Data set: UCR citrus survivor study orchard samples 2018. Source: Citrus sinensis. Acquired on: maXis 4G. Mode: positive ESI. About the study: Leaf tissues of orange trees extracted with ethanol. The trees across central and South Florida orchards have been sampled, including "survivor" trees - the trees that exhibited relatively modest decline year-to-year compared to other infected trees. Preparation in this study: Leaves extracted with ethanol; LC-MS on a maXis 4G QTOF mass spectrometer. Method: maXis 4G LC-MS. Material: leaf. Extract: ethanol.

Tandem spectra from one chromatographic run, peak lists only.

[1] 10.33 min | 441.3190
# abundant [over 33%]
441.3201
# less abundant [8 to 33%]
439.3518
# low abundance [up to 8%]
422.3517 421.3544 259.2080 161.1296 123.1129 119.0841 109.0983 95.0852

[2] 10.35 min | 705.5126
# abundant [over 33%]
705.5126
# low abundance [up to 8%]
703.4831 703.4401 576.5146 481.3569 449.3015 349.1410 259.0931 194.9379 137.1306

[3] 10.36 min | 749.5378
# abundant [over 33%]
749.5405
# less abundant [8 to 33%]
747.4924
# low abundance [up to 8%]
746.4464 495.3699 467.3500 423.1874 263.1653 245.1151 207.1729 149.0018

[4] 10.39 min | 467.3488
# abundant [over 33%]
467.3519 341.3086
# less abundant [8 to 33%]
465.3553 342.3065 183.0407
# low abundance [up to 8%]
449.3078 431.3051 405.1064 293.2279 201.0543

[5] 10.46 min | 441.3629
# abundant [over 33%]
439.3558 439.3308 439.1897 423.3633 211.0954 177.1617 161.1316 137.0569 123.0438 109.1017

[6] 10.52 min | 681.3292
# abundant [over 33%]
636.2920 635.2842 575.2654
# less abundant [8 to 33%]
679.4528 637.2917 576.2690 487.2126 473.2062 459.2109 353.2559

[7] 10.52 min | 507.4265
# abundant [over 33%]
281.0806 251.0669 89.0611
# less abundant [8 to 33%]
505.3797 505.3008 283.1841 252.0707 177.1138 177.0532 133.0839

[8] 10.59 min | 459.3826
# abundant [over 33%]
457.3698 457.1916 441.3644 439.3507 401.3451 345.1601 229.0849 217.1945 185.1329 121.1015

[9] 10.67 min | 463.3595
# abundant [over 33%]
463.3545 461.3900 461.3647 427.3596
# less abundant [8 to 33%]
445.3626 428.3573 409.3509 399.3560 381.3521 123.1138

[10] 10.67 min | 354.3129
# abundant [over 33%]
354.3176 331.2990
# less abundant [8 to 33%]
332.3103 331.0583 313.2943 141.1294 131.0846 107.0874 101.0355 97.0451

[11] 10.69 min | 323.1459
# abundant [over 33%]
323.1473 281.0771 239.0671
# less abundant [8 to 33%]
297.1089 290.6997 285.1100 271.0986 241.0518 211.0748 183.0803

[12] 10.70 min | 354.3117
# abundant [over 33%]
354.3095 331.3036
# less abundant [8 to 33%]
295.1374 284.9507 283.2293 272.0711 235.1283 235.0852 101.0413 75.0264

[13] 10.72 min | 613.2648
# abundant [over 33%]
613.2685
# less abundant [8 to 33%]
611.4780 553.2441 527.2571 526.2660 451.2128 425.2020 354.1792 137.0948 124.0813

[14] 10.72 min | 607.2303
# abundant [over 33%]
349.1405
# less abundant [8 to 33%]
605.4064 350.1417 281.0826
# low abundance [up to 8%]
518.2184 447.3824 443.0714 353.2855 327.1595 117.0951

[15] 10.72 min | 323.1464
# abundant [over 33%]
323.1467 281.0762 253.0851 239.0680
# less abundant [8 to 33%]
321.1394 299.0941 285.1114 282.0818 241.0528 213.0534

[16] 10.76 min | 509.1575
# abundant [over 33%]
281.0794 251.0680
# less abundant [8 to 33%]
507.4252 507.3928 507.3470 467.3520 449.2577 299.0966 195.1754 137.1353

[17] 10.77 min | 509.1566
# abundant [over 33%]
281.0781 251.0666
# less abundant [8 to 33%]
507.3975 507.1830 506.3585 299.0909 282.0883 253.0913 248.1306 99.0454

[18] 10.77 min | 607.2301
# abundant [over 33%]
349.1392
# less abundant [8 to 33%]
605.2698 350.1470
# low abundance [up to 8%]
604.3713 559.2356 516.2344 487.2102 279.1096 232.1171 185.0809

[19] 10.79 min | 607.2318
# abundant [over 33%]
605.2819 349.1415
# less abundant [8 to 33%]
605.4028 350.1434 345.2371
# low abundance [up to 8%]
486.2333 269.1364 177.0545 140.0290 123.0786

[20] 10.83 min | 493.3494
# abundant [over 33%]
493.3540
# less abundant [8 to 33%]
491.4435 491.4005 265.0896 213.0519 83.0833
# low abundance [up to 8%]
343.1904 181.0872 119.0850 115.9606

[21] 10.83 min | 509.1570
# abundant [over 33%]
282.0794 281.0808 251.0673
# less abundant [8 to 33%]
507.4177 507.3495 507.3053 421.2361 269.0794 265.0841 252.0620

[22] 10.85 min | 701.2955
# abundant [over 33%]
701.2921 699.4764
# less abundant [8 to 33%]
699.6191 698.4670 657.2628 576.5051 575.5095 556.2032 541.1797 236.1530

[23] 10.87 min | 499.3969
# abundant [over 33%]
499.3970
# less abundant [8 to 33%]
259.1016
# low abundance [up to 8%]
497.3006 497.2436 460.2304 421.1276 333.2412 311.1376 124.0442 112.1200

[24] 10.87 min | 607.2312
# abundant [over 33%]
349.1425
# less abundant [8 to 33%]
605.5053 605.4749 605.4313 604.4493 350.1430 346.2516 281.0786 81.0304
# low abundance [up to 8%]
605.3938

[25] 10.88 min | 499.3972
# abundant [over 33%]
499.3969
# low abundance [up to 8%]
497.3713 497.2430 479.3702 477.3309 459.3206 323.1461 197.0781 171.0275 123.0418

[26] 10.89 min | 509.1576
# abundant [over 33%]
507.3757 281.0813 251.0675
# less abundant [8 to 33%]
491.4258 313.2733 299.0882 283.0874 256.2648 249.1722 237.1051

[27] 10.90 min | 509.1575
# abundant [over 33%]
507.3599 281.0804 251.0672
# less abundant [8 to 33%]
507.3013 506.3999 299.0869 282.0819 272.2036 269.0748
# low abundance [up to 8%]
253.1077

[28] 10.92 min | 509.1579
# abundant [over 33%]
507.3668 281.0795 251.0662
# less abundant [8 to 33%]
507.3246 507.2530 506.4131 506.3754 335.1125 282.0888 195.1028

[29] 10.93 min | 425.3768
# abundant [over 33%]
425.3819 407.3680 395.2273 377.2179 359.2064 217.1951 191.1799 189.1635 149.1319 123.1150

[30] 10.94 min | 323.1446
# abundant [over 33%]
323.1459 297.1090 281.0791 241.0498 239.0668
# less abundant [8 to 33%]
285.2741 285.1160 255.0638 213.0523 165.0684

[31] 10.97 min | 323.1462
# abundant [over 33%]
323.1475 297.1127 281.0770 239.0696 213.0535
# less abundant [8 to 33%]
311.1276 285.1098 255.0663 241.0488 157.0615

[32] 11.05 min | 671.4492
# abundant [over 33%]
671.4546
# less abundant [8 to 33%]
669.4406 668.4644 415.2379 397.2217 391.2052 349.1430 335.1775 227.1274 125.0966

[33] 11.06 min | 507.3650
# abundant [over 33%]
507.3659
# less abundant [8 to 33%]
281.0785
# low abundance [up to 8%]
505.4197 505.3208 299.0864 283.2552 279.1146 251.1184 251.0740 229.0812

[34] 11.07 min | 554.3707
# abundant [over 33%]
554.3716 552.4083 552.3219 551.3904 551.3206
# less abundant [8 to 33%]
551.6375 551.5475 372.1064 327.1618 253.1377

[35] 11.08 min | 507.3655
# abundant [over 33%]
507.3684
# less abundant [8 to 33%]
505.3851 281.0760 251.0686
# low abundance [up to 8%]
505.4203 504.4185 299.0870 252.0710 251.1224 229.0877

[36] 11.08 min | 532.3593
# abundant [over 33%]
532.3579
# less abundant [8 to 33%]
511.4032 341.3022 245.1539 227.1331
# low abundance [up to 8%]
395.2230 289.1077 188.1078 124.0486 82.0660

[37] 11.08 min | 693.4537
# abundant [over 33%]
693.4559
# less abundant [8 to 33%]
691.5066 691.4375 690.5012 211.0894
# low abundance [up to 8%]
691.3341 690.4576 366.6543 253.1396 164.0889

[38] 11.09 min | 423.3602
# abundant [over 33%]
421.3312 258.2431 217.1586 205.1979 137.0545 123.1176 121.0706 109.1007 95.0844 81.0694

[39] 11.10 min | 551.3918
# abundant [over 33%]
551.3932
# less abundant [8 to 33%]
549.3759 267.1222 211.0907
# low abundance [up to 8%]
532.2338 427.1902 396.2272 321.2332 139.1104 123.0794

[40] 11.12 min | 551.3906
# abundant [over 33%]
551.3922
# less abundant [8 to 33%]
549.4050 549.2621 438.2780 311.2329 281.2928 202.9581 184.9538 175.1195 108.0875

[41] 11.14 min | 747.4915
# abundant [over 33%]
747.4979 745.4786 148.9954
# less abundant [8 to 33%]
744.5102 622.4844 621.4876 467.2510 189.1654 135.1144 95.0815

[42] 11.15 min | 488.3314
# abundant [over 33%]
488.3335
# less abundant [8 to 33%]
485.4023 447.3217 435.1181 377.2248 311.1264 260.0993 259.0997 245.1177 123.1178

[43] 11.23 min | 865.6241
# abundant [over 33%]
865.6221
# less abundant [8 to 33%]
643.2919
# low abundance [up to 8%]
863.4406 861.6477 861.5850 622.3066 537.4105 479.3605 163.0732 123.0408

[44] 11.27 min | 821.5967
# abundant [over 33%]
821.5986
# low abundance [up to 8%]
819.6103 819.5688 619.3942 485.3588 482.3598 481.3614 195.0999 184.0745 175.0318

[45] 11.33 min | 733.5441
# abundant [over 33%]
733.5424
# low abundance [up to 8%]
731.5392 731.4924 731.4092 495.3048 475.3239 341.1572 306.2828 304.2623 117.0910

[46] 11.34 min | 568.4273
# abundant [over 33%]
568.4315 476.3676
# less abundant [8 to 33%]
565.6038 565.4205 338.2610 229.0862 182.1089 175.1416 171.1144 145.0976

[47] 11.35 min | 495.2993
# abundant [over 33%]
495.3021
# less abundant [8 to 33%]
493.3608
# low abundance [up to 8%]
493.2023 267.1047 265.0834 251.0677 219.1368 184.1210 177.0843 99.0470

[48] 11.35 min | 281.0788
# abundant [over 33%]
281.0768
# less abundant [8 to 33%]
245.2219 212.1227 187.0659 150.1066 135.1185 125.0935 121.1017 97.0993 87.0625

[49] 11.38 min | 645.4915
# abundant [over 33%]
645.4915
# less abundant [8 to 33%]
643.2894
# low abundance [up to 8%]
643.4585 643.1682 642.5334 642.4585 642.3870 195.0963 191.0045 167.0788

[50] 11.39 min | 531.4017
# abundant [over 33%]
531.3967
# less abundant [8 to 33%]
528.3385 206.0662 137.0602
# low abundance [up to 8%]
529.4193 529.2823 528.4335 528.3774 395.7657 267.0700

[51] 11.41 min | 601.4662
# abundant [over 33%]
601.4656
# low abundance [up to 8%]
599.5059 599.4464 599.2585 598.4940 598.3145 345.2385 281.0921 243.1695 135.1149

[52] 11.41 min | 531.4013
# abundant [over 33%]
531.4078
# less abundant [8 to 33%]
529.4348 529.3801 123.0394
# low abundance [up to 8%]
529.2771 528.4460 181.0813 177.1196 133.0988 125.0983

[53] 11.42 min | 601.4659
# abundant [over 33%]
601.4646
# less abundant [8 to 33%]
599.2617
# low abundance [up to 8%]
599.4959 599.3718 417.3727 346.2409 345.2383 174.0592 165.0898 151.1507

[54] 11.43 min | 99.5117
# abundant [over 33%]
97.0088
# less abundant [8 to 33%]
89.0037 78.9973

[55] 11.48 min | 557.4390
# abundant [over 33%]
557.4377
# low abundance [up to 8%]
555.4227 555.3071 554.2885 554.2532 328.2026 273.0612 232.1341 149.1273 112.1090

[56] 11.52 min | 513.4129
# abundant [over 33%]
513.4124
# less abundant [8 to 33%]
511.3563 511.2519 479.5053 296.1561 283.2636 274.2719 259.0977 256.2715 229.0502

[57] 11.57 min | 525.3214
# abundant [over 33%]
525.3218
# low abundance [up to 8%]
523.4019 523.3298 522.5922 522.2355 481.3615 281.0807 267.1143 265.0879 137.0562

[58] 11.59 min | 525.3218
# abundant [over 33%]
525.3238
# less abundant [8 to 33%]
481.3610 265.0886
# low abundance [up to 8%]
523.6045 523.2683 522.6099 482.3660 408.7670 281.0737 267.1033

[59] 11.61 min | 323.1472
# abundant [over 33%]
323.1482 299.0889 281.0779
# less abundant [8 to 33%]
285.1154 255.0629 241.0512 239.0674 227.0701 213.0566 203.0340

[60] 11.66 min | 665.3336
# abundant [over 33%]
665.3330 619.2841 559.2671
# less abundant [8 to 33%]
663.4474 620.2912 560.2751 549.2881 504.2456 503.2476 486.2210

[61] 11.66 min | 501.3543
# abundant [over 33%]
501.3572
# less abundant [8 to 33%]
499.4178 499.2551 376.2879 375.2881 237.1068
# low abundance [up to 8%]
320.1423 166.0479 143.0118 136.0884

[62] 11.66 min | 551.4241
# abundant [over 33%]
551.4175 549.4498 549.3373 549.2736 509.3112 223.1443 209.1300 175.1478 135.1190 119.0854

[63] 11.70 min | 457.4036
# abundant [over 33%]
457.4070
# less abundant [8 to 33%]
439.3982 437.3670 421.3800 301.2557 283.2391 227.1770 197.0806 173.1323 133.1004

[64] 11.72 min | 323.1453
# abundant [over 33%]
323.1451 281.0793
# less abundant [8 to 33%]
321.1513 299.0944 282.0833 271.0941 269.1253 255.0635 244.0676 239.0693

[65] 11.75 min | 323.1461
# abundant [over 33%]
323.1442 255.0646 241.0492 239.0703
# less abundant [8 to 33%]
297.1174 285.1141 281.0796 271.0959 211.0725 155.0845

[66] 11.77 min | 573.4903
# abundant [over 33%]
573.4965 571.4562 349.1395
# less abundant [8 to 33%]
571.3143 570.2888 543.3767 345.2359 295.1496 148.9984 81.0325

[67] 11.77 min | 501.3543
# abundant [over 33%]
499.3970 499.2493 237.1063 207.0698
# less abundant [8 to 33%]
498.2332 480.9578 461.3385 431.0848 430.2561 226.9429

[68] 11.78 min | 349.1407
# abundant [over 33%]
349.1403
# low abundance [up to 8%]
328.9125 311.1227 265.1402 264.7964 243.0133 235.0978 224.8693 181.0851 123.0803

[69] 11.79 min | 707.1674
# abundant [over 33%]
707.1698
# low abundance [up to 8%]
705.4918 705.4407 703.5377 451.3547 373.0971 372.1032 357.0651 356.0843 227.0249

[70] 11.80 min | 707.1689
# abundant [over 33%]
707.1721
# low abundance [up to 8%]
705.5164 703.5558 391.2136 373.1094 373.0793 372.1039 246.0539 225.0600 223.0602

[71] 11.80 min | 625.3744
# abundant [over 33%]
625.3726
# less abundant [8 to 33%]
622.0370 497.4148
# low abundance [up to 8%]
622.5013 349.2413 311.1510 301.2525 265.1462 123.0436 101.0592

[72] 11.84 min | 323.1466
# abundant [over 33%]
323.1475 297.1146 281.0802 255.0660 239.0685
# less abundant [8 to 33%]
311.1278 282.0831 271.0992 241.0461 155.0823

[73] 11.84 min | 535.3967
# abundant [over 33%]
535.3980 533.4177 495.3841 281.0785
# less abundant [8 to 33%]
533.2575 519.4642 299.0989 299.0571 283.2868 209.0833

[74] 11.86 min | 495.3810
# abundant [over 33%]
495.3826 493.3655
# less abundant [8 to 33%]
493.2391 477.4597 407.2313 265.0807 239.1275 211.0827 209.0785 137.0561

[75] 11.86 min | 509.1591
# abundant [over 33%]
507.2485 283.2635 281.0786 251.0637
# less abundant [8 to 33%]
507.4192 507.1844 428.1721 282.0804 269.0771 252.0681

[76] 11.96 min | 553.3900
# abundant [over 33%]
553.3889 532.4744 260.2379
# less abundant [8 to 33%]
551.6309 550.6287 550.4456 533.4749 278.2477 261.2435 231.2104

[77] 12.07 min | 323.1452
# abundant [over 33%]
323.1441 311.1272 297.1111 281.0745 255.0623 241.0508
# less abundant [8 to 33%]
285.1118 282.0813 213.0500 183.0801

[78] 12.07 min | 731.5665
# abundant [over 33%]
731.5676
# low abundance [up to 8%]
729.5417 729.3502 728.4386 603.5377 574.4503 456.3795 289.1398 175.1502 139.1105

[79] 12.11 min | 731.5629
# abundant [over 33%]
731.5635
# less abundant [8 to 33%]
729.5475 345.2457
# low abundance [up to 8%]
728.7971 712.4366 672.3206 602.5093 251.1244 181.0865 141.1671

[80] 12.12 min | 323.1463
# abundant [over 33%]
323.1475 297.1141 281.0812 255.0617 241.0490 239.0711
# less abundant [8 to 33%]
282.0862 203.0352 199.0742 153.0718

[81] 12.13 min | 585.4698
# abundant [over 33%]
585.4688
# less abundant [8 to 33%]
583.4459 259.0943
# low abundance [up to 8%]
583.2758 409.3546 328.1656 327.1588 311.1471 279.1552 181.0835

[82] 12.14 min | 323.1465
# abundant [over 33%]
323.1455 281.0790
# less abundant [8 to 33%]
297.1134 285.1081 271.0984 255.0654 239.0717 217.0549 211.0751 191.0338

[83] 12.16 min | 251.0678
# abundant [over 33%]
251.0711
# less abundant [8 to 33%]
218.0956 195.1035 193.9916 179.0667 168.1733 163.1083 153.0545 82.9423

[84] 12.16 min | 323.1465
# abundant [over 33%]
323.1447 281.0783 271.0948
# less abundant [8 to 33%]
311.1257 297.1104 285.1135 241.0478 239.0658 229.0517 155.0842

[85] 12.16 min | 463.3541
# abundant [over 33%]
463.3566
# less abundant [8 to 33%]
461.3519 405.1886 254.9815 225.0469 224.0631 223.0633 121.1068 119.0870 95.0845

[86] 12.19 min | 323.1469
# abundant [over 33%]
323.1481 281.0805 241.0481
# less abundant [8 to 33%]
321.1444 299.0827 285.1111 271.1003 255.0636 239.0727 213.0524

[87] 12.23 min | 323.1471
# abundant [over 33%]
323.1446 297.1129 281.0782 271.0938
# less abundant [8 to 33%]
282.0855 259.0904 253.0818 240.0760 239.0708 225.0537

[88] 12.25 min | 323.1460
# abundant [over 33%]
323.1459 281.0771
# less abundant [8 to 33%]
297.1160 285.1086 271.0943 253.0845 241.0465 239.0693 213.0555 165.0692

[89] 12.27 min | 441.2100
# abundant [over 33%]
441.2134 439.2143 403.1846 369.1861 311.1470 205.1960 191.1782 137.0589 123.0407
# less abundant [8 to 33%]
122.1032

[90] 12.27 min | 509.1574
# abundant [over 33%]
281.0760 256.2671
# less abundant [8 to 33%]
507.4134 507.2988 299.0866 282.0819 251.0640 229.0845 166.0583 121.1004

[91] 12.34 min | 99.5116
# abundant [over 33%]
99.5123 97.0075 88.0039
# less abundant [8 to 33%]
97.5101 89.5012

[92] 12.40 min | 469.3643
# abundant [over 33%]
469.3644
# less abundant [8 to 33%]
467.3773 466.3743
# low abundance [up to 8%]
467.2775 467.2254 466.4561 323.1573 283.1165 265.1430 229.0955

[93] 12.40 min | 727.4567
# abundant [over 33%]
599.5052 470.3727 469.3662
# less abundant [8 to 33%]
725.5406 724.5299 685.4418 600.5092 598.4896 471.3698 281.0780

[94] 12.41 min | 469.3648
# abundant [over 33%]
469.3669
# less abundant [8 to 33%]
467.3780 467.2594 467.1875 336.1938 269.1348 223.0935 209.1162 123.0401
# low abundance [up to 8%]
411.2105

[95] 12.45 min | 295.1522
# abundant [over 33%]
295.1503 237.1094 179.0683
# less abundant [8 to 33%]
282.1067 256.2633 238.1141 207.0989 166.0571 149.0157 83.0088

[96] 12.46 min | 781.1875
# abundant [over 33%]
781.1920
# low abundance [up to 8%]
779.5561 778.5453 371.0995 359.0283 357.0705 356.0695 355.0721 299.0571 281.0485

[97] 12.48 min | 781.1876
# abundant [over 33%]
781.1909
# low abundance [up to 8%]
779.5565 372.0993 371.0996 285.0119 281.0512 237.1064 149.0422 121.0989 97.0993

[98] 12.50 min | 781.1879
# abundant [over 33%]
781.1874
# less abundant [8 to 33%]
778.5275 767.5931 763.5623 340.2960 339.2925 337.2738 263.2356 184.0736 179.1107

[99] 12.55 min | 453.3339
# abundant [over 33%]
453.3344 187.0369
# less abundant [8 to 33%]
451.2294 267.1119 237.1106 209.0845 188.0351 166.1278 123.0419 88.9685

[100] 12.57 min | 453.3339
# abundant [over 33%]
453.3349 187.0358
# less abundant [8 to 33%]
188.0388
# low abundance [up to 8%]
451.2295 433.0979 259.0995 237.1113 229.0794 221.1183 123.0404

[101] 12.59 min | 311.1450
# abundant [over 33%]
311.1492 243.0672 123.0431
# less abundant [8 to 33%]
309.1590 309.1270 298.7126 193.0868 181.1013 181.0764 129.0706

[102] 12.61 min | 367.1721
# abundant [over 33%]
367.1718 365.1916 365.1597 365.1334 123.0405
# less abundant [8 to 33%]
309.1326 252.8752 181.0830 138.0646 111.0035

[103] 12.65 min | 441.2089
# abundant [over 33%]
441.2076 439.3553 439.2344 439.2047 237.1071 221.1163 197.0793 181.0797 165.1679 123.0388

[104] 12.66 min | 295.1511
# abundant [over 33%]
295.1530 237.1082 235.1302
# less abundant [8 to 33%]
293.1725 293.1355 293.0494 223.0896 213.0540 177.0877 138.0891

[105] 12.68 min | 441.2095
# abundant [over 33%]
439.2274 197.0781
# less abundant [8 to 33%]
323.1298 259.0934 179.0695 178.0908 123.0374 121.0994 95.0846 83.0095

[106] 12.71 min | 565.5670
# abundant [over 33%]
565.5693 310.3124 282.2796
# less abundant [8 to 33%]
328.3428 327.3358 311.3161 309.3277 299.3071 283.2812 281.2942

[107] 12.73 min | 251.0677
# abundant [over 33%]
222.1046 179.0746 123.0412 122.9696 122.1069 121.0601 114.9226 100.1119 82.9408 81.0687

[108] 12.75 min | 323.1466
# abundant [over 33%]
323.1477 281.0764
# less abundant [8 to 33%]
321.1589 297.1114 282.0796 271.0969 241.0481 221.1150 213.0565 211.0723

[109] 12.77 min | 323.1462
# abundant [over 33%]
323.1456 281.0806 255.0620
# less abundant [8 to 33%]
299.0869 297.1134 239.0706 227.0706 213.0511 211.0733 185.0603

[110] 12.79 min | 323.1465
# abundant [over 33%]
323.1508 281.0811 241.0446
# less abundant [8 to 33%]
321.1701 297.1115 285.1100 282.0782 271.0957 239.0694 183.0806

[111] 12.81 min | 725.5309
# abundant [over 33%]
725.5328
# less abundant [8 to 33%]
723.5660 723.4931 722.4860 708.5341 707.5223 686.4335 601.5205 599.4988 597.4789

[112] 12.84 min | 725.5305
# abundant [over 33%]
725.5368 723.4928 597.4888
# less abundant [8 to 33%]
722.4869 707.5308 685.4416 600.4972 599.5049 587.5525 148.9949

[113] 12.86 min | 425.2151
# abundant [over 33%]
425.2204
# less abundant [8 to 33%]
423.2505 423.2065 307.1494 295.1520 237.1120 237.0680 193.0821 179.0745 123.0415

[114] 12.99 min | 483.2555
# abundant [over 33%]
481.2415 223.0947
# less abundant [8 to 33%]
480.3284 440.3174 438.1768 352.3365 295.1497 243.0668 201.1366 137.0548

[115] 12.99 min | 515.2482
# abundant [over 33%]
513.2719 259.0970
# less abundant [8 to 33%]
513.4062 512.5029 485.3961 337.0395 271.1154 229.0818 197.0792 195.1004

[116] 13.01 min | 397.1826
# abundant [over 33%]
397.1840 395.1964 395.1767 137.0568
# less abundant [8 to 33%]
338.1915 307.1165 209.0779 177.0886 90.9707 83.0838

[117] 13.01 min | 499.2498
# abundant [over 33%]
499.2489 497.2733 497.2379 496.2702 327.1536 137.0569
# less abundant [8 to 33%]
259.0961 193.0801 190.9025 177.0930

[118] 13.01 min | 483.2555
# abundant [over 33%]
483.2498 481.2336 480.2429 123.0415
# less abundant [8 to 33%]
481.3192 351.1786 253.1083 243.1067 142.0951 107.9665
